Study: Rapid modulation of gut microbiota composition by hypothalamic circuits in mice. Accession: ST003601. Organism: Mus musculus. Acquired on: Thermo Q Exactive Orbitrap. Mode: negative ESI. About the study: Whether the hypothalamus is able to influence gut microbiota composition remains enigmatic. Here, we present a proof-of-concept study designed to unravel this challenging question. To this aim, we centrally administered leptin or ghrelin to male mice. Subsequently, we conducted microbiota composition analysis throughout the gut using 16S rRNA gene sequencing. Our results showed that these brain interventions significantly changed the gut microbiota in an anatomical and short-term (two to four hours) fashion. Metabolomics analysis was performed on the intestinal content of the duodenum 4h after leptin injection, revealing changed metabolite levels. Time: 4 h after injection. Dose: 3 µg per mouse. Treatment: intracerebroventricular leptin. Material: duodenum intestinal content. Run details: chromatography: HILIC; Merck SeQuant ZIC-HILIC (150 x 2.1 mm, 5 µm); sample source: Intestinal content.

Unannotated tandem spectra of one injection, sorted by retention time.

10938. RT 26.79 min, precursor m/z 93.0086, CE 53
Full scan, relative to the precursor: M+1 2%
59.0906 47
65.0145 72
65.9986 76
93.0103 100

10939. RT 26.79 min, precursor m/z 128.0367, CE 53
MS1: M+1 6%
91.9893 15
91.9940 9
118.9925 8
128.0369 100

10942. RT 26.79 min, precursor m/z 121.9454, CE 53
56.9659 4
60.0815 4
61.9884 100
63.9926 6
72.8858 4
91.9891 6
91.9940 7
95.9161 4

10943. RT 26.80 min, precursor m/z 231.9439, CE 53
61.9884 100
99.9268 12
111.0932 4
141.9375 3
146.9672 4
195.1092 3

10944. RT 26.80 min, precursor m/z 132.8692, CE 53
68.9958 99
71.0141 10
72.9935 13
115.0053 16
132.8693 100

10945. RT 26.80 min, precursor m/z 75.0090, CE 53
54.2668 13
59.6138 12
66.9389 16
67.1925 14
75.0092 100

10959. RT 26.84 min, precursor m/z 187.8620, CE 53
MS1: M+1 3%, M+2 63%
61.9883 100
141.8695 60
159.8800 42
187.8620 5

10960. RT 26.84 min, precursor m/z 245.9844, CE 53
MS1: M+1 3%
61.9883 100
68.9961 2

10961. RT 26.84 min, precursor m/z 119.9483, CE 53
51.8983 2
61.9883 100
80.9113 2
91.9897 3
91.9949 1
104.9437 2

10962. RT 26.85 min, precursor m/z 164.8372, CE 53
61.9883 8
78.9597 7
91.9897 14
94.0720 7
164.8373 100

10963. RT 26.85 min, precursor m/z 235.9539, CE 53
56.9667 4
61.9884 100
91.9905 6
187.7794 6

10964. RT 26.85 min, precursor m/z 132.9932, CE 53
68.9959 100
71.0139 16
115.0050 22
128.8250 10

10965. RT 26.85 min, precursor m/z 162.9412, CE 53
61.9884 100
91.9916 10
110.1067 9
117.8385 11

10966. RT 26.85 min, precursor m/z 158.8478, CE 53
50.7976 24
62.7058 25
63.9200 27
73.1851 30
77.7483 28
80.1312 25
91.9923 46
102.4601 27
122.1817 28
158.8480 100

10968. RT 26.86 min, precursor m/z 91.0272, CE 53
50.0300 87
52.4650 87
55.1118 78
55.3899 100
57.2001 85
57.5645 82

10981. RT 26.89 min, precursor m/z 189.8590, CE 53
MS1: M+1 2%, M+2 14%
61.9883 100
143.8665 61
161.8772 45
189.8588 7

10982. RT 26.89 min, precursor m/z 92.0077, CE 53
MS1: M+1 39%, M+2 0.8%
55.2303 96
69.4739 91
78.2160 90
81.1909 100

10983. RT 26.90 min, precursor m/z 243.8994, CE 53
61.9883 100
64.9787 2
89.9265 4
91.9910 3
243.8994 5

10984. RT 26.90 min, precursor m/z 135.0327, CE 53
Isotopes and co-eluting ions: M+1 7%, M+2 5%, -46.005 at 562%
65.0146 54
66.0097 21
89.0250 15
92.0262 100
135.0331 89

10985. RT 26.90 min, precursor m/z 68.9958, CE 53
50.0984 83
53.8218 94
60.8023 100

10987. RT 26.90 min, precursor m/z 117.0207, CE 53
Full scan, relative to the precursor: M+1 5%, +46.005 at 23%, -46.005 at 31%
73.0297 100
75.8936 13
91.9931 21
97.8575 15
99.9270 29
117.0207 18

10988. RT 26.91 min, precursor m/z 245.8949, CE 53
61.9884 100
68.9958 1
89.9286 1
91.9924 3
112.0517 1
126.9212 1

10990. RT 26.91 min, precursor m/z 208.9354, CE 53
61.9886 61
64.0315 48
91.9923 100
203.8405 53

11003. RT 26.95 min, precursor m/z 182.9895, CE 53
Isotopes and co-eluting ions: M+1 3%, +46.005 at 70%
68.9959 100
112.9871 26

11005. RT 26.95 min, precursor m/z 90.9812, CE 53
58.8186 93
64.0866 100

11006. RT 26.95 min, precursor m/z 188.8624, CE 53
61.9884 100
91.9903 14
124.8932 21
134.8692 8
142.8707 34
160.8801 10

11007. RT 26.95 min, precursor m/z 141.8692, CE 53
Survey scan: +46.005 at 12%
62.9930 45
74.9053 62
80.0518 53
80.8807 62
91.9921 63
141.8693 100

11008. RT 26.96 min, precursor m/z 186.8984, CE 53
60.9899 4
61.9884 100
78.9595 5
91.9904 4
122.8957 43
123.9707 4
186.8993 5

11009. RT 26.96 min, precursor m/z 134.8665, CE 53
65.0147 31
87.0445 11
89.0252 14
91.9921 15
92.0263 82
134.8669 100

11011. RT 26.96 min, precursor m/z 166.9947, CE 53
56.1701 19
68.9958 100
80.2118 25
91.9928 31
